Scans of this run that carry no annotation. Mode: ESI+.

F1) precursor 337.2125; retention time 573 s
strong (>30%): 59.0630 337.2127
medium (5-30%): 254.1427 279.0912

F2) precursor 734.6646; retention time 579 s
strong (>30%): 184.0728 479.4455 519.4783 734.6609
medium (5-30%): 475.3794 489.4281 491.4442 505.4264 517.4609 717.6380

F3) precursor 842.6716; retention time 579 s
strong (>30%): 545.4547 547.4705 571.4705 573.4850 574.4899 575.4934 599.5008 601.5140 825.6906
medium (5-30%): 543.4359

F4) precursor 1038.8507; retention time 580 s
strong (>30%): 594.5791 612.5903 1020.8745
medium (5-30%): 313.2721 339.2878 427.3045 577.5157 620.5917 638.6069 640.6193

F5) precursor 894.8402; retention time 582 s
strong (>30%): 575.5029 577.5179 597.4833 598.4907 599.4949 603.5334 605.5492 835.6152 859.7727 877.7370

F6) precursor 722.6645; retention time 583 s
strong (>30%): 467.4443 505.4578 722.6596
medium (5-30%): 423.3829 449.3972 477.4334 479.4426 491.4468 519.4755 705.6360

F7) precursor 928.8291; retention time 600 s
strong (>30%): 928.8229
medium (5-30%): 102.1279
weak (<5%): 184.0728 599.5042 623.5032 870.6849 911.7104

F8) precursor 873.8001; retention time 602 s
strong (>30%): 574.4895 575.4947 576.4997 600.5033 601.5109 602.5148 856.7388
medium (5-30%): 573.4835 577.5097 599.4963

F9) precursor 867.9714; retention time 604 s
strong (>30%): 88.1116 523.4697 579.5203 580.5339 595.4793 599.4966 607.5480 780.5823 849.7310 850.7810

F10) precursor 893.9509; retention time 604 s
strong (>30%): 549.4846 621.4843 876.7705
medium (5-30%): 88.1128 578.5076 602.5326 620.5235 623.4977 876.7181 877.7324

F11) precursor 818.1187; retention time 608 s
strong (>30%): 184.0727 521.4573
medium (5-30%): 185.0781 505.4994 545.4553 551.5081 573.4805 577.5179 601.5081 633.5897

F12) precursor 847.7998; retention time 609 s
strong (>30%): 547.4689 548.4725 549.4839 550.4875 573.4843 574.4877 575.4990 576.5027 602.5196 830.7280

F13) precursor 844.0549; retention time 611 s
strong (>30%): 184.0714
medium (5-30%): 545.4393 545.4565 548.4905 549.4866 572.4789 573.4791 575.5068 577.5005 826.7083

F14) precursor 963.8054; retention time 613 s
strong (>30%): 963.8029
medium (5-30%): 878.7277
weak (<5%): 59.0634 599.5035 601.5244 651.5320 903.7167 903.7451 919.7411 931.7868

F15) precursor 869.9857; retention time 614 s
strong (>30%): 184.0728 573.4857 597.4760 599.5055 601.5096 602.5220 852.7471 853.7614
medium (5-30%): 597.5041 851.7459

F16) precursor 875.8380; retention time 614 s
strong (>30%): 575.4962 576.5034 577.5082 578.5120 600.5062 601.5095 602.5143 603.5248 858.7509
medium (5-30%): 604.5275

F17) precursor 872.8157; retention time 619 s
strong (>30%): 551.5022 573.4860 575.5009 577.5169 599.5013 601.5164 855.7407
medium (5-30%): 184.0726 603.5331 837.7308

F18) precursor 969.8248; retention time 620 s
strong (>30%): 88.1124
medium (5-30%): 89.1171
weak (<5%): 853.7142

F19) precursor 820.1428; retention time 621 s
strong (>30%): 184.0769 522.4577 523.4708 547.4641 547.4838 548.4654 574.4938 575.5145 577.5085
medium (5-30%): 549.4955

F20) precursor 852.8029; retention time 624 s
strong (>30%): 553.5081 577.5030 578.5120 579.5159
medium (5-30%): 551.4957 552.4971 554.5107 555.5167 576.5015 580.5280

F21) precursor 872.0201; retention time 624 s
strong (>30%): 184.0729 573.4868 574.4838 575.4868 575.5092 576.4990 599.4916 600.5068 601.5168 854.7126

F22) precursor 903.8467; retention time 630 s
strong (>30%): 602.5200 603.5281 604.5333 605.5409 606.5438 886.7855
medium (5-30%): 600.5057 601.5131 630.5480 868.7726

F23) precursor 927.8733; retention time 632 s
strong (>30%): 577.5191 578.5221 603.5344 604.5370 627.5344 628.5369 630.5533 654.5528 910.7921
medium (5-30%): 602.5221

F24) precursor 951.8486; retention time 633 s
strong (>30%): 605.5480 606.5527 934.7882
medium (5-30%): 311.2361 603.5295 604.5372 649.5174 650.5200 651.5335 652.5361

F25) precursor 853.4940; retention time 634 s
strong (>30%): 552.5047 553.5089 578.5226 579.5259 580.5275
medium (5-30%): 551.5013 554.5114 577.5189

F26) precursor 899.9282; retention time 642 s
strong (>30%): 599.5021 600.5054 601.5181 602.5211 882.7603
medium (5-30%): 578.5226 603.5326 604.5337
weak (<5%): 626.5172 864.7510

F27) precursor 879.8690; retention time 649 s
strong (>30%): 577.5173 578.5209 579.5322 580.5356 605.5485 606.5522
medium (5-30%): 862.7961 877.0113

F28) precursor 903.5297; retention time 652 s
strong (>30%): 603.5335 604.5372
medium (5-30%): 601.5173 602.5217 605.5473 606.5518 886.7914

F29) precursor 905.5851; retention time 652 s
strong (>30%): 603.5334 604.5379 605.5485 606.5525
medium (5-30%): 578.5235 607.5693 608.5667 631.5670 632.5704 888.8112

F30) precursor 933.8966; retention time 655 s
strong (>30%): 603.5259 604.5333 605.5407 606.5453 631.5576 632.5645 633.5714 634.5757 635.5857
medium (5-30%): 916.8274

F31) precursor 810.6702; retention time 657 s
strong (>30%): 537.5232
medium (5-30%): 551.5018 630.6179 792.6743 793.7626
weak (<5%): 565.5568

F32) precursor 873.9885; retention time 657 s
strong (>30%): 574.4918 575.5034 576.5065 600.5067 602.5217 856.7480
medium (5-30%): 184.0734 573.4875 599.5025 601.5187

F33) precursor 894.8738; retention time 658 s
strong (>30%): 578.5212 579.5248 592.5361 593.5419 594.5526 595.5558 606.5538 607.5554 620.5681 621.5715

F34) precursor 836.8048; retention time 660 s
strong (>30%): 537.5216 563.5353
medium (5-30%): 551.5006 565.5555 577.5181 819.7733
weak (<5%): 549.4813

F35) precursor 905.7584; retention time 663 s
strong (>30%): 603.5333 604.5379 605.5478 606.5515
medium (5-30%): 578.5210 608.5641 632.5662 888.8070
weak (<5%): 577.5151 607.5610

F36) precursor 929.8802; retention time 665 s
strong (>30%): 602.5212 604.5350 629.5497 630.5522 632.5694 912.8058
medium (5-30%): 601.5178 603.5325 628.5387 631.5632

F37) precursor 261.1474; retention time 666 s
strong (>30%): 160.0101 226.1296 261.1451
medium (5-30%): 98.9720 98.9784

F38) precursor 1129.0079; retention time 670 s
strong (>30%): 855.7401 1129.0079
medium (5-30%): 573.4823 575.5008 577.5170 601.5181 829.7241 831.7377 1111.9830
weak (<5%): 857.7546

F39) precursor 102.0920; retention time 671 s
strong (>30%): 60.0471 60.0831
medium (5-30%): 58.0677 74.0977 102.0919

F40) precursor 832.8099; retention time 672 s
strong (>30%): 535.5425 559.5402 832.8093
medium (5-30%): 533.5273 561.5609

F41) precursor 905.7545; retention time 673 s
strong (>30%): 603.5345 604.5380 605.5477 606.5519
medium (5-30%): 578.5215 608.5648 623.4988 632.5688 888.8047 902.9016

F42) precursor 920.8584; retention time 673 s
strong (>30%): 920.8563
medium (5-30%): 577.5185 605.5464 619.5622 621.5795 647.5949
weak (<5%): 88.1131 575.5079 591.5293 607.5596

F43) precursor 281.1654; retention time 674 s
strong (>30%): 149.0230 150.0266 151.0283
medium (5-30%): 206.0890 207.0900 281.1666
weak (<5%): 123.0326

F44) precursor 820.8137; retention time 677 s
strong (>30%): 521.4553 523.4729 547.4711 547.5444 549.4867 575.5018
medium (5-30%): 521.5292 549.5599 577.5198 603.5294

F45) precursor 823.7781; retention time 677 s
strong (>30%): 549.4861 550.4900 552.5070 578.5216
medium (5-30%): 523.4716 524.4741 551.5003 577.5154

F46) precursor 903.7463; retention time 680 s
strong (>30%): 602.5217 603.5325 604.5359
medium (5-30%): 601.5190 605.5490 606.5513 630.5510 886.7925
weak (<5%): 900.9319

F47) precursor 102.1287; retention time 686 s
strong (>30%): 60.0473 102.1275
medium (5-30%): 58.0679 60.0836 74.0984

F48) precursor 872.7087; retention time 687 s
strong (>30%): 184.0727 573.4873 575.5031 599.5032 601.5187 855.7427
medium (5-30%): 577.5165 687.6255
weak (<5%): 869.9531

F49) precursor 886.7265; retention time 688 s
strong (>30%): 587.5788 589.5917
medium (5-30%): 184.0740 587.5062 589.5223 599.5013 601.5191 604.5353 869.8265
weak (<5%): 603.5388

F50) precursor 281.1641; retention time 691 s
strong (>30%): 149.0233 150.0266 151.0282
medium (5-30%): 206.0880 207.0920 281.1654
weak (<5%): 205.0852

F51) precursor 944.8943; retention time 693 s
strong (>30%): 645.6107 647.6311
medium (5-30%): 59.0629 88.1130 601.5162 603.5281 671.6343 927.8716
weak (<5%): 617.5485 886.7222

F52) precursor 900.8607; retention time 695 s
strong (>30%): 601.5174 603.5325
medium (5-30%): 599.5021 883.7731
weak (<5%): 602.5234

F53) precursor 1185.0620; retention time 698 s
strong (>30%): 1185.0743
medium (5-30%): 601.5200 603.5331 605.5492 883.7719 885.7875
weak (<5%): 887.7976 906.7492 911.8039 1168.0490

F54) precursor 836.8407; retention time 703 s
strong (>30%): 563.5713 836.8353
medium (5-30%): 535.5404 537.4955 551.5033 563.5027 577.5173 653.6030 777.5950
weak (<5%): 549.4913

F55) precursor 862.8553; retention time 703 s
strong (>30%): 563.5732 589.5886 862.8466
medium (5-30%): 561.5596 563.4988 575.5043 577.5171 589.5191 591.6045
weak (<5%): 565.5205

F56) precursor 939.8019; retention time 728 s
strong (>30%): 939.8096
medium (5-30%): 879.7375 881.7542
weak (<5%): 59.0625 854.7303 857.7462 936.7878

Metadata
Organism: Mus musculus
Study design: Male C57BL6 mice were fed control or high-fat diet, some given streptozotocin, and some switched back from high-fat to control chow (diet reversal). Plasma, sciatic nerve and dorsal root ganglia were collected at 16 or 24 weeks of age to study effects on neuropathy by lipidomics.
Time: 24 weeks of age
Treatment: high-fat diet
Strain: C57BL/6
Material: sciatic nerve
Project: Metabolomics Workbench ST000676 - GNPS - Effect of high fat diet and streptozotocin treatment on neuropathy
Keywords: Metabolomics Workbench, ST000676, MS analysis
